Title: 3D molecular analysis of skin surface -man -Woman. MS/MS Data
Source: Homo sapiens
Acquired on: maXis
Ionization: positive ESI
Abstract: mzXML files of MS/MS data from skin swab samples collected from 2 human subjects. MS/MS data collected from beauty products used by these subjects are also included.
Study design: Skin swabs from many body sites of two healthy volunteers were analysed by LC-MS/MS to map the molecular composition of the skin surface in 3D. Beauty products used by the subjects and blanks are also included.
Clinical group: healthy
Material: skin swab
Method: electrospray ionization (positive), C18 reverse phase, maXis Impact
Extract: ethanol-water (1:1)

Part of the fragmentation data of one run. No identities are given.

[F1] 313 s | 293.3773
Abundant, >30%: m/z 273.219	177.010	160.134	158.972
Less abundant, 10-30%: m/z 291.224	291.170	284.144	284.074	275.193	272.086	255.090	253.111	251.209	239.026	237.107	235.056	195.104	194.016	185.133	161.137	159.120	159.082	145.027	142.120	140.952	130.997

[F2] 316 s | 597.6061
Abundant, >30%: m/z 595.308	594.322	590.965	573.322	563.333	560.361	555.202	533.334	528.841	514.385	508.939	449.275	397.246	341.768	307.207	291.201	289.916	274.073	264.950	260.884	243.117	232.917	229.106	211.089	205.963	183.097	125.097	121.066

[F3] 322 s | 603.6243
Abundant, >30%: m/z 585.331	567.319	416.237	415.230	397.218	245.135	227.126
Less abundant, 10-30%: m/z 587.597	584.317	572.849	566.685	566.377	469.341	466.143	437.197	429.246	424.235	417.238	411.234	340.221	321.129	313.238	228.829	192.007	135.080	125.096	117.075	107.087

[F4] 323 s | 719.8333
Abundant, >30%: m/z 437.195	371.242
Less abundant, 10-30%: m/z 546.816	464.881	372.244	370.199	368.226	367.028	321.175	319.167	277.154	270.984	184.910	183.121	179.059	138.061	118.975
Low abundance, <10%: m/z 661.419	639.064	535.301	496.859	453.183	374.249	365.163	362.919	204.116	121.064	117.032

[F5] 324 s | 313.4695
Abundant, >30%: m/z 311.239	311.163	311.117	279.234	278.151	275.889	275.156	269.260	268.263	267.130	251.120	232.224	223.916	212.069	209.173	159.840	158.027	153.005	100.989
Less abundant, 10-30%: m/z 277.289	269.698	263.748	238.266	237.738	219.154	181.099	142.935	114.108

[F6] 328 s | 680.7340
Abundant, >30%: m/z 437.194
Less abundant, 10-30%: m/z 677.324	675.364	653.201	643.377	601.344	560.515	550.932	525.244	441.314	441.286	441.192	438.190	435.223	428.442	428.228	410.097	392.228	359.248	335.222	330.987	326.208	321.132	306.990	266.207	245.152	201.156	201.004

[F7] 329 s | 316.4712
Abundant, >30%: m/z 314.379	314.320	303.098	301.212	293.213	279.221	274.220	257.099	244.188	211.068	209.164	204.005	201.094	181.086	169.097	107.007
Less abundant, 10-30%: m/z 201.176

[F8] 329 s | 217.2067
Abundant, >30%: m/z 215.093	197.116	184.194	181.855	174.985	158.964	158.155	149.010	135.927	133.048

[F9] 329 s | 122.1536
Abundant, >30%: m/z 106.064	87.002
Less abundant, 10-30%: m/z 120.080
Low abundance, <10%: m/z 93.024

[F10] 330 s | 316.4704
Abundant, >30%: m/z 314.316	301.234	273.953	268.269	250.112	242.053	226.107	224.897	215.134	201.038	162.919
Less abundant, 10-30%: m/z 148.101

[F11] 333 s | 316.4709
Abundant, >30%: m/z 259.017	244.142	149.060	106.087
Less abundant, 10-30%: m/z 309.006	301.217	292.782	275.203	259.075	257.112	256.239	255.228	241.163	239.922	230.986	224.891	209.050	198.053	165.129	150.894	150.091	134.081	128.947	125.097	113.093	105.038
Low abundance, <10%: m/z 314.317	312.830

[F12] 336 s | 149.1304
Abundant, >30%: m/z 147.091	147.035	134.967	133.961	133.071	132.945	132.070	132.006	131.011	130.007	128.020	113.858	109.090	107.069	106.062	106.034	105.079	105.056	105.034	98.962

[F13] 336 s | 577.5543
Abundant, >30%: m/z 312.131	311.125
Less abundant, 10-30%: m/z 329.137	313.116
Low abundance, <10%: m/z 563.389	561.294	557.299	551.205	537.183	483.929	460.564	339.822	339.250	337.106	315.129	314.148	313.151	311.340	310.936	305.174	291.147	264.849	263.123	261.154	232.273	155.097	142.943	127.112

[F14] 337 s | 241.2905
Abundant, >30%: m/z 239.162	212.128	198.112	180.121	179.158	141.087	121.101	109.102

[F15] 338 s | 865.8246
Abundant, >30%: m/z 860.068	854.418	685.452	601.287	601.250	599.264	537.912	379.252	375.321	337.095	311.123	297.108	259.158	197.989	144.936	142.936
Less abundant, 10-30%: m/z 816.286	734.383	616.474	605.389	600.267	561.262	509.034	494.221	383.811	312.132	289.144	219.783

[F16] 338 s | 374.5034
Abundant, >30%: m/z 255.231
Less abundant, 10-30%: m/z 305.150	297.116	256.230	237.225	184.920	141.844
Low abundance, <10%: m/z 371.945	370.711	366.215	337.782	333.914	326.390	312.131	269.264	257.231	256.068	255.835	255.285	206.815	167.179	157.051	141.042

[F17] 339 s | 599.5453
Abundant, >30%: m/z 596.192	596.134	581.322	561.041	546.475	520.733	454.263	402.224	381.185	338.280	337.271	312.131	311.122	309.164	295.195	247.152	235.133	230.023	191.074	163.113	142.938
Less abundant, 10-30%: m/z 597.349	597.271	584.031	567.787	335.180	313.130	169.984

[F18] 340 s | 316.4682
Abundant, >30%: m/z 314.310	314.285	314.096	301.129	299.160	296.293	283.837	281.245	279.230	263.237	258.273	231.190	225.038	215.139	215.057	207.033	205.125	149.057
Less abundant, 10-30%: m/z 217.996	192.960

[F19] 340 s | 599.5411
Abundant, >30%: m/z 597.398	597.345	597.306	583.436	561.311	506.176	503.149	497.022	471.294	445.237	440.205	431.250	425.239	409.137	404.934	371.232	337.267	331.182	313.120	312.121	311.124	310.218	272.827	246.208	243.121	239.104	175.034	142.929

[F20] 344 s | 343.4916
Abundant, >30%: m/z 282.278	255.232
Less abundant, 10-30%: m/z 341.267	328.314	327.312	326.298	323.819	301.699	291.182	285.271	285.146	284.280	283.281	283.198	259.089	256.256	254.003	243.010	240.229	153.075	146.997

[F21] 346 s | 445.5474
Abundant, >30%: m/z 443.268	443.228	431.333	429.253	428.297	418.939	405.123	403.199	384.198	383.154	377.392	355.943	354.293	349.218	346.928	326.890	321.078	320.301	313.962	307.180	287.176	270.014	221.989	192.137	148.060	140.959	119.087	108.043

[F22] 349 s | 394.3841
Abundant, >30%: m/z 392.258	379.238	351.143	341.233	332.951	332.044	326.146	313.148	311.169	299.019	265.112	259.970	248.979	239.166	217.876	199.170	152.959	131.003

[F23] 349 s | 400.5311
Abundant, >30%: m/z 398.367	398.287	398.259	398.164	378.153	358.165	355.178	340.234	339.251	337.135	332.722	321.142	319.113	318.281	317.320	296.184	282.254	282.183	281.255	241.118	223.132	202.922	138.094	121.016	96.086	95.080
Less abundant, 10-30%: m/z 399.002	358.244

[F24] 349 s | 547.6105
Abundant, >30%: m/z 545.344	545.035	544.329	541.075	540.011	535.622	526.977	523.958	517.212	513.233	510.015	509.148	490.276	440.890	351.251	343.176	325.202	325.146	299.198	207.059	134.873
Less abundant, 10-30%: m/z 545.388	536.138	485.122	457.092	433.261	336.001	231.084

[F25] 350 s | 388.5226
Abundant, >30%: m/z 371.271	367.416	367.184	364.151	348.167	334.991	333.155	330.972	329.186	325.126	308.203	306.975	270.256	269.253	269.207	142.126	121.060
Less abundant, 10-30%: m/z 303.211	273.695

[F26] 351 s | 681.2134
Abundant, >30%: m/z 679.425	679.337	679.258	678.419	677.921	669.431	660.646	657.801	643.357	631.136	616.862	616.121	599.881	576.316	568.276	561.339	539.304	483.217	475.294	400.912	396.288	395.212	347.209	315.004	282.143	209.125	207.093	145.066

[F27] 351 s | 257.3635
Abundant, >30%: m/z 255.176	244.158	240.994	240.263	240.155	239.197	237.216	235.225	233.206	226.111	222.004	215.206	215.054	213.121	200.957	199.019	185.128	183.090	177.986	175.882	165.805	135.000

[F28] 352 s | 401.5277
Abundant, >30%: m/z 282.278	281.245
Less abundant, 10-30%: m/z 399.253	395.081	374.972	365.192	358.979	358.655	358.229	357.048	344.194	328.133	321.099	291.973	291.172	284.917	283.277	282.250	261.165	221.131	209.157	179.138
Low abundance, <10%: m/z 270.943

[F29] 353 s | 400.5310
Abundant, >30%: m/z 398.349	398.200	385.303	383.317	380.184	355.144	351.143	343.110	330.088	323.328	292.266	282.240	281.249	259.147	224.251	193.981	192.118	173.096	168.920	111.080	102.014	100.090
Less abundant, 10-30%: m/z 379.974	360.156	358.146	283.244	277.882	137.091

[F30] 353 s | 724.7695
Abundant, >30%: m/z 722.935	722.475	722.437	722.389	721.956	720.647	719.472	710.385	694.716	653.231	637.727	579.224	567.442	565.292	559.036	549.984	504.266	502.324	439.074	407.224	368.248	354.009	311.137	300.970	287.007	274.782	225.021	137.135
